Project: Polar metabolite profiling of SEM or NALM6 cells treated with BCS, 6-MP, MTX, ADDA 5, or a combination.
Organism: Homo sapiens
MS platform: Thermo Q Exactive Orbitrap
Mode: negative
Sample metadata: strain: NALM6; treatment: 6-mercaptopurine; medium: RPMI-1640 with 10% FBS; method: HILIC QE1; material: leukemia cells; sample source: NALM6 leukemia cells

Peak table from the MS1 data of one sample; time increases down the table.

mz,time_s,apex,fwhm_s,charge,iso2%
272.003,349,2.2e6,3,-,-
129.031,349,5.6e5,6,-,-
316.040,350,7.6e5,4,-,-
593.959,351,7.0e5,8,-,-
147.030,355,5.3e6,5,-,-
245.972,355,2.9e6,4,-,-
228.013,355,2.7e6,3,-,-
269.040,355,2.5e6,3,-,-
364.991,355,2.5e6,4,-,-
190.036,355,1.4e6,5,-,-
226.997,355,1.0e6,3,-,-
274.057,355,9.2e5,5,-,-
383.048,355,7.2e5,5,-,-
229.987,355,6.5e5,3,-,-
83.025,355,6.0e5,6,-,-
71.014,355,5.8e5,5,-,-
233.031,356,5.5e6,5,1,-
350.976,356,8.1e5,4,-,-
277.944,356,7.6e5,3,-,-
410.961,356,6.1e5,4,-,-
177.041,357,2.2e6,6,-,-
87.009,357,1.5e6,5,-,-
85.030,357,1.3e6,5,-,-
207.051,357,1.2e6,6,-,-
272.003,357,1.2e6,4,-,-
75.009,357,1.1e6,6,-,-
88.988,357,1.0e6,5,-,-
355.053,360,4.5e6,4,1,-
269.040,360,3.3e6,5,-,-
337.042,360,2.7e6,4,1,-
391.034,360,2.6e6,3,-,-
758.967,360,2.5e6,6,1,-
363.038,360,2.5e6,5,-,-
555.021,360,2.5e6,5,1,-
362.043,360,6.3e5,5,-,-
458.904,360,5.8e5,4,1,47
394.944,360,5.4e5,5,-,-
641.945,362,3.7e6,4,1,17
382.966,362,3.3e6,5,1,10
410.961,362,2.2e6,3,1,12
275.041,362,2.0e6,4,1,-
323.063,362,1.7e6,5,1,-
291.036,362,1.6e6,4,1,-
426.955,362,1.5e6,4,1,-
426.938,362,1.4e6,5,1,15
335.043,362,1.3e6,3,-,-
120.070,362,1.2e6,11,-,-
260.993,362,1.2e6,4,-,-
245.031,362,1.1e6,6,-,-
365.036,362,1.1e6,5,1,-
625.950,362,1.1e6,5,-,-
465.070,362,1.0e6,3,-,-
492.934,362,7.3e5,4,-,-
330.047,362,7.1e5,5,1,-
305.052,362,6.7e5,5,1,49
593.960,363,1.6e6,4,1,11
277.944,363,8.8e5,6,-,-
247.027,363,7.5e5,5,-,-
123.999,363,6.4e6,6,-,-
128.036,363,4.8e6,34,1,-
259.985,363,3.5e6,5,-,-
276.988,363,3.2e6,5,-,-
154.981,363,3.2e6,6,-,-
159.011,363,1.7e6,13,-,-
261.967,363,1.5e6,6,-,-
322.981,363,8.3e5,5,-,-
229.987,363,7.2e5,5,-,-
338.976,363,6.7e5,5,-,-
444.966,363,5.4e5,4,-,-
89.025,365,6.9e6,14,-,-
76.012,365,7.8e5,13,-,-
112.988,366,2.7e6,24,-,-
155.046,366,8.8e5,14,-,-
219.015,366,5.6e5,24,-,-
101.025,368,6.0e6,27,1,-
111.009,368,5.9e6,14,1,-
298.003,368,5.3e6,4,1,-
165.067,368,5.1e6,13,1,-
145.014,368,4.9e6,18,1,-
228.013,368,4.2e6,4,1,-
269.040,368,4.0e6,3,1,6
335.063,368,3.4e6,5,-,-
333.020,368,3.1e6,4,-,-
255.063,368,3.1e6,14,-,-
177.041,368,3.1e6,27,-,-
146.046,368,3.0e6,13,-,-
485.080,368,2.9e6,3,1,-
274.058,368,2.5e6,3,1,-
153.067,368,2.3e6,14,-,-
304.068,368,2.3e6,5,1,-
151.051,368,2.3e6,16,-,-
452.042,368,2.1e6,5,-,-
130.023,368,2.1e6,10,-,-
119.035,368,2.1e6,24,-,-
137.036,368,2.0e6,29,-,-
161.009,368,2.0e6,13,-,-
586.993,368,1.7e6,3,-,-
555.021,368,1.5e6,3,-,-
159.030,368,1.5e6,26,-,-
431.095,368,1.5e6,5,-,-
